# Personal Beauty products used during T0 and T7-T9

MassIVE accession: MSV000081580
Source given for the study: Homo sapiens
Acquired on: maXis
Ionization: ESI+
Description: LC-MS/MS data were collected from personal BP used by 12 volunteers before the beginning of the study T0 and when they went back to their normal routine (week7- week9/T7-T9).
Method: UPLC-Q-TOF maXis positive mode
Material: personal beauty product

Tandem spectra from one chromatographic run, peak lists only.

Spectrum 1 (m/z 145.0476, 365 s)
85.0291 100
97.0260 64
98.0312 36
99.0436 43
101.0260 39
110.0302 32
121.9631 28
127.0385 71
145.0507 25

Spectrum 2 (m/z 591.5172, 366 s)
85.0281 38
85.1032 5
91.0363 5
97.0292 9
98.0273 5
103.0409 5
109.0304 9
121.8973 5
127.0378 38
128.0413 16
145.0492 100
146.0523 8
147.0608 8
163.0591 91
181.0695 5
234.9861 5
278.0105 5
357.1468 5
377.2891 19
379.3162 5
404.2656 5
494.2581 5

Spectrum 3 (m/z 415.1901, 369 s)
136.9219 37
139.9854 22
149.0638 14
154.9311 59
172.9392 29
173.9304 35
190.9590 40
227.1234 30
287.1873 24
289.2021 24
344.8821 30
351.1408 22
362.8916 28
369.1624 100
370.1576 30
372.3252 38
387.1765 50
392.1852 23
393.1740 22
400.3691 31
405.1767 17
410.1781 13

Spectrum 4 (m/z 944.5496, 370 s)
122.9510 10
172.9460 11
198.2266 9
264.8904 13
274.8818 13
317.1775 17
318.1822 15
319.1890 12
339.1569 100
340.1604 23
341.1560 28
352.1452 12
355.1296 10
357.1657 18
358.1809 12
374.1689 10
472.1043 10
630.3939 11
633.3419 32
634.6401 11
649.3074 11
650.3708 11

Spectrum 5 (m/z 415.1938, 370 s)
121.0712 33
136.9197 41
154.9337 23
162.9635 33
172.9413 23
208.9623 11
351.1433 27
357.3348 26
367.8958 29
368.8199 23
368.8542 21
369.1611 100
370.0006 11
370.1689 49
371.1755 19
373.1429 15
387.1786 15
391.1782 16
392.1669 50
405.1690 28

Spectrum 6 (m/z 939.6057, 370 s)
120.9584 29
190.9508 24
208.9626 16
238.9032 15
270.9231 20
317.1755 100
319.1899 27
333.1403 15
334.2081 23
339.1591 57
345.8799 19
351.1587 23
369.1766 19
387.1734 24
471.1114 16
552.8001 15
611.3599 37
644.3523 39
649.3109 21
662.3729 19
663.3799 19
669.3173 16

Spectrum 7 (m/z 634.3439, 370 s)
122.9576 24
142.9374 13
155.9226 7
200.2104 6
226.9469 10
248.9846 13
318.1704 13
321.2167 12
339.1586 100
339.2275 11
340.1624 43
341.1553 16
357.1657 13
358.1666 12
380.1803 10
608.3742 10

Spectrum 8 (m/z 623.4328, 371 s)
229.9215 49
255.1805 67
287.0527 55
290.2275 73
312.2192 100
314.2230 67
331.9475 64
373.9575 61
377.1165 51
405.1970 94
455.9856 72
498.2530 61
539.9932 54
558.2401 58

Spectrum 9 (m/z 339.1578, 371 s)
106.0731 26
111.1173 21
142.9315 16
142.9839 15
146.1246 10
160.9446 13
175.1307 7
181.1270 14
207.0785 21
238.9032 14
282.1495 11
293.1850 6
321.2630 9
321.3557 17
337.3299 8
339.1531 100

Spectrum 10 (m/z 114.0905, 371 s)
94.5918 16
114.0902 100

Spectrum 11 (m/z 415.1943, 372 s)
85.0996 28
136.9237 53
154.9342 43
156.9222 30
172.9403 47
190.9474 24
271.9221 29
333.1367 49
345.4253 32
349.8807 25
350.8222 28
357.2522 58
367.8960 28
369.1641 100
369.2133 39
370.1658 37
372.1528 33
374.1690 33
384.9202 28
393.1821 23
409.1564 33
413.3007 31

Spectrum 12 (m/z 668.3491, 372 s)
136.9258 51
153.0563 62
154.9288 46
161.9677 56
190.9523 88
192.9498 46
198.2238 50
213.9728 45
232.0062 59
274.8706 48
278.8832 50
333.1531 45
355.1174 50
369.1648 100
371.1557 60
371.1700 50
387.1756 81
392.1618 50
410.1784 47
475.0896 49
584.3538 52
649.3074 50

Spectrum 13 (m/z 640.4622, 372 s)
139.0791 37
177.1147 33
190.9501 9
197.9944 29
288.8474 43
311.9565 10
312.2189 100
312.2550 36
312.9650 11
313.2274 26
313.2992 19
317.1783 35
324.1200 11
326.7523 9
331.2453 42
341.1489 48
351.1462 21
369.1522 24
399.3994 27
426.1297 11
537.7043 31
637.6135 4

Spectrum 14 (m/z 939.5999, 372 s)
190.9503 21
237.2039 18
292.9229 23
312.2269 19
317.1734 100
317.2350 26
319.1677 19
334.1425 23
334.2019 44
335.1758 18
339.1612 36
351.1476 25
369.1602 42
387.1740 63
471.1632 17
628.3925 37
644.3589 24
645.3406 27
647.3287 20
649.3095 24
667.3058 20
859.5322 18

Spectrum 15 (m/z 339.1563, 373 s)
109.0959 24
109.1437 5
142.9348 57
142.9958 5
191.0985 27
234.8978 17
237.1120 22
243.0105 16
249.1540 14
281.2386 18
316.1912 12
321.0599 27
322.9792 12
337.1034 13
337.1728 9
339.1564 100

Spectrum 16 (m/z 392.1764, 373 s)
127.0405 22
136.9198 40
154.9317 56
167.0324 20
172.9416 32
190.9527 16
192.8835 17
271.1882 22
289.1988 15
296.0991 16
333.0713 22
334.2987 16
351.1505 28
369.1609 100
369.2056 24
369.2341 23
370.0541 22
370.1689 21
371.1504 18
372.1911 19
387.1739 54
392.1733 16

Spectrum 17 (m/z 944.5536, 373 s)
172.9408 8
256.8740 8
274.8804 7
309.2726 9
339.1564 100
340.1618 20
341.1526 10
352.1750 7
355.1173 14
357.1657 15
468.1172 8
470.1409 7
633.3423 19
634.3305 9
634.4748 7
635.3615 8
647.2426 7
647.3234 7
649.3070 13
650.3765 19
651.3028 8
670.0735 7

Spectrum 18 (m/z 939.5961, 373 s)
136.9258 19
154.9286 22
237.9301 19
317.1746 100
318.1704 32
334.2077 24
339.1515 41
351.1508 21
369.1625 27
369.3354 20
387.1887 18
388.1917 21
454.0815 21
469.1716 19
567.8727 18
611.3625 19
633.3397 19
645.3499 27
645.3907 18
646.3527 18
662.3751 44
667.3293 18

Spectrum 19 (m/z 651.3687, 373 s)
113.0579 10
160.9471 8
274.8771 12
292.8839 9
310.2803 11
339.1585 100
340.1628 32
340.8441 11
341.1537 13
342.1703 15
344.2733 10
355.1360 9
355.1810 10
356.1332 12
357.1642 14
453.0921 10
471.1156 8
472.1302 9
548.3685 12
581.3828 7
631.4288 7
649.3038 14

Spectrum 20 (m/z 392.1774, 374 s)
103.0544 34
105.0498 34
136.9196 100
138.9151 38
145.0500 29
154.9287 30
154.9486 34
163.0601 28
167.0315 25
172.9383 36
190.9502 35
330.3126 33
333.1552 31
349.1822 39
351.1431 82
352.1529 25
369.1593 40
370.1674 76
371.1489 26
371.1872 31
387.1747 68
392.1738 32

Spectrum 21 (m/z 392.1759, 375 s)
113.1343 11
136.9192 10
138.9362 15
149.0227 12
154.9297 12
163.0550 12
167.0315 13
172.9427 15
190.9558 11
192.9499 12
197.9973 10
205.0781 11
333.1297 11
335.1611 11
353.1573 12
369.1601 100
370.1721 15
371.1555 11
371.9997 11
387.1721 14
388.1695 18
392.1754 15

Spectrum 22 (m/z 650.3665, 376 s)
213.0487 12
237.1796 10
274.8774 11
317.1762 12
318.1782 9
319.1599 21
337.1366 9
338.7556 13
339.1555 100
340.1662 17
341.1627 15
355.1203 9
357.1582 8
396.9283 7
447.4847 7
453.0869 10
471.0945 14
476.5774 10
493.5563 8
534.3724 11
544.0620 7
624.3260 10

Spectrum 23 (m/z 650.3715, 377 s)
176.9641 7
240.9975 7
254.0736 8
274.8857 7
317.1822 7
318.1685 6
319.1680 6
320.1857 7
331.2130 6
337.1038 17
339.0009 8
339.1581 100
340.1590 23
341.1576 11
341.2336 7
353.2321 9
355.1252 10
357.1647 14
373.1395 6
453.0955 6
569.3809 8
589.3919 8

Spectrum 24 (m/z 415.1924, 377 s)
85.0978 21
124.9941 12
136.9208 13
139.9786 16
154.9314 13
167.1061 16
172.9497 28
210.8953 17
293.1716 19
335.1429 12
357.1436 17
369.1603 100
373.1548 12
387.1758 40
389.1693 12
394.1646 19
405.1831 21
410.1869 16
411.1820 20
413.2485 18
413.2888 20
413.3779 14

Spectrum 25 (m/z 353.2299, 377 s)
101.0281 40
213.1387 60
293.1648 38
294.1801 44
331.3071 44
351.2136 35
351.2511 42
353.2285 100

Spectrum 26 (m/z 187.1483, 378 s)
111.0484 9
115.0560 23
131.0879 23
132.0890 25
154.0445 36
162.9715 24
163.1111 28
174.1065 29
187.1497 100

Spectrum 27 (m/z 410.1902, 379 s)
83.0237 28
136.9191 26
145.0514 26
148.9525 24
163.0629 28
168.0971 25
177.9468 27
213.9785 26
307.2070 24
320.1351 25
333.1482 28
340.1552 22
343.9791 36
351.1529 28
351.2570 24
369.1625 100
370.1642 41
387.1790 21
392.1733 24
394.2558 21
395.3145 31
410.1871 72

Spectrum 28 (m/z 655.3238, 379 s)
163.0781 16
263.1176 16
292.0123 16
309.2732 16
321.2067 20
339.1569 100
340.1644 26
341.1610 14
342.1565 18
344.2594 15
357.1628 17
365.1347 17
415.0088 22
438.0523 16
525.2305 21
589.3502 18
590.3920 14
611.3211 17
621.3251 18
625.1516 16
652.3268 17
655.3279 58

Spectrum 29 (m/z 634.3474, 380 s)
97.0439 14
212.9676 13
216.9608 23
239.9495 18
250.2194 19
264.9005 16
329.9156 16
338.7193 18
339.1558 100
340.1528 19
340.2651 22
341.1575 16
357.1476 18
363.1917 18
369.1566 13
387.1668 16
435.1983 23
495.6568 15
571.1282 13
617.1545 19
631.4450 14
632.0346 17

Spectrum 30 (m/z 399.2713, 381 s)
80.9482 9
101.0941 7
142.9376 8
185.0492 6
199.0675 7
229.0274 8
297.2981 13
299.1600 11
304.0442 8
308.3403 7
320.2986 7
339.1595 12
340.1550 7
342.1636 6
363.1310 9
363.4493 8
369.1947 6
374.1926 6
380.1964 8
397.1147 6
397.3010 7
399.2709 100
